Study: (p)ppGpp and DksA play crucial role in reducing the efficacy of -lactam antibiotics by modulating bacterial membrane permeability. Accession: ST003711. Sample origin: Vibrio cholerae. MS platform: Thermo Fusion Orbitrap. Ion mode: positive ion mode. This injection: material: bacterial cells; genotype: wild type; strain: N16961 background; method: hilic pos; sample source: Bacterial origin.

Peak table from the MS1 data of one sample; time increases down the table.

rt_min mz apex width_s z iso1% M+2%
11.71 210.8469 7.1e3 27 - - -
11.74 172.8514 1.0e4 377 - - -
11.74 558.5853 6.1e3 83 - - -
11.74 191.1040 5.9e3 20 - - -
11.77 195.1229 1.6e4 30 - - -
11.77 352.7618 8.5e3 356 - - -
11.77 414.6180 7.1e3 78 - - -
11.86 562.6272 7.9e3 197 - - -
11.86 170.8592 7.8e3 50 - - -
11.86 79.9899 7.0e3 139 - - -
11.86 110.0714 6.0e3 80 - - -
11.86 234.8399 5.9e3 20 - - -
11.89 223.0965 7.2e3 135 - - -
11.92 180.9785 7.0e3 18 - - -
11.95 544.5117 6.8e3 57 - - -
11.95 178.1227 6.5e3 55 - - -
11.95 141.1135 6.0e3 66 - - -
11.95 372.3191 5.9e3 41 - - -
12.00 363.7097 6.7e3 16 - - -
12.03 199.0012 6.5e3 37 - - -
12.06 334.3034 7.8e3 203 - - -
12.06 316.7857 6.0e3 32 - - -
12.09 183.1016 6.0e3 44 - - -
12.12 141.0659 7.6e3 174 - - -
12.12 209.1536 6.5e3 48 - - -
12.15 562.6271 7.2e3 67 - - -
12.18 195.1227 1.2e4 11 - - -
12.21 242.2843 6.8e3 39 - - -
12.21 207.1744 6.8e3 76 - - -
12.21 124.0587 6.4e3 30 - - -
12.21 406.7436 6.3e3 101 - - -
12.24 86.0966 6.9e3 37 - - -
12.24 371.1013 6.3e3 30 - - -
12.24 312.7615 6.3e3 171 - - -
12.24 239.1490 6.2e3 30 - - -
12.24 434.7466 6.1e3 130 - - -
12.27 123.0846 6.5e3 105 - - -
12.27 213.1485 6.4e3 11 - - -
12.30 323.2987 6.4e3 139 - - -
12.30 372.3191 6.1e3 20 - - -
12.33 297.2399 8.5e3 112 - - -
12.33 118.0652 6.9e3 34 - - -
12.33 283.2246 6.4e3 37 - - -
12.33 97.0762 6.2e3 62 - - -
12.36 179.0638 6.6e3 76 - - -
12.39 195.1228 1.5e4 16 - - -
12.39 211.1734 6.6e3 12 - - -
12.42 106.0864 7.9e3 483 - - -
12.45 199.2057 1.1e4 430 - - -
12.45 426.6943 9.8e3 448 - - -
12.45 312.8083 6.1e3 71 - - -
12.48 175.1329 1.6e4 448 - - -
12.48 355.0116 7.1e3 211 - - -
12.51 306.7399 6.5e3 130 - - -
12.51 584.6093 6.1e3 43 - - -
12.57 390.6599 7.1e3 82 - - -
12.57 141.0053 6.5e3 60 - - -
12.63 111.0666 7.5e3 368 - - -
12.63 434.6498 6.2e3 39 - - -
12.66 122.0894 6.9e3 162 - - -
12.66 558.5853 6.6e3 23 - - -
12.68 170.8593 6.9e3 23 - - -
12.68 128.1071 6.1e3 55 - - -
12.71 252.8627 7.3e3 187 - - -
12.74 306.7744 1.8e4 398 - - -
12.74 106.0652 7.2e3 68 - - -
12.74 326.8515 7.0e3 107 - - -
12.74 482.6554 6.0e3 37 - - -
12.77 195.1228 1.3e4 20 - - -
12.77 382.7048 6.2e3 48 - - -
12.80 127.1119 6.6e3 21 - - -
12.80 207.1591 6.2e3 135 - - -
12.86 195.1227 1.2e4 7 - - -
12.86 133.0795 6.9e3 32 - - -
12.86 348.7591 6.3e3 32 - - -
12.86 420.6731 6.3e3 16 - - -
12.98 195.1227 1.2e4 7 - - -
12.98 114.0551 6.5e3 25 - - -
13.04 101.0711 8.1e3 245 - - -
13.04 306.2640 7.2e3 80 - - -
13.04 306.2429 6.8e3 121 - - -
13.04 332.1624 6.4e3 36 - - -
13.04 116.0961 6.0e3 43 - - -
13.07 83.0857 8.0e3 645 - - -
13.07 73.0762 6.3e3 69 - - -
13.10 132.1496 6.6e3 30 - - -
13.10 191.1278 6.2e3 55 - - -
13.13 201.0264 6.5e3 16 - - -
13.13 113.0598 6.1e3 12 - - -
13.19 195.1228 1.5e4 12 - - -
13.19 460.6264 6.6e3 247 - - -
13.19 452.6087 6.0e3 30 - - -
13.22 219.1744 6.8e3 30 - - -
13.25 570.6795 6.8e3 123 - - -
13.28 421.3223 6.3e3 48 - - -
13.28 211.1693 6.3e3 105 - - -
13.31 263.2494 1.0e4 224 - - -
13.31 170.8593 6.8e3 29 - - -
13.31 234.9172 6.3e3 224 - - -
13.31 414.6181 6.3e3 93 - - -
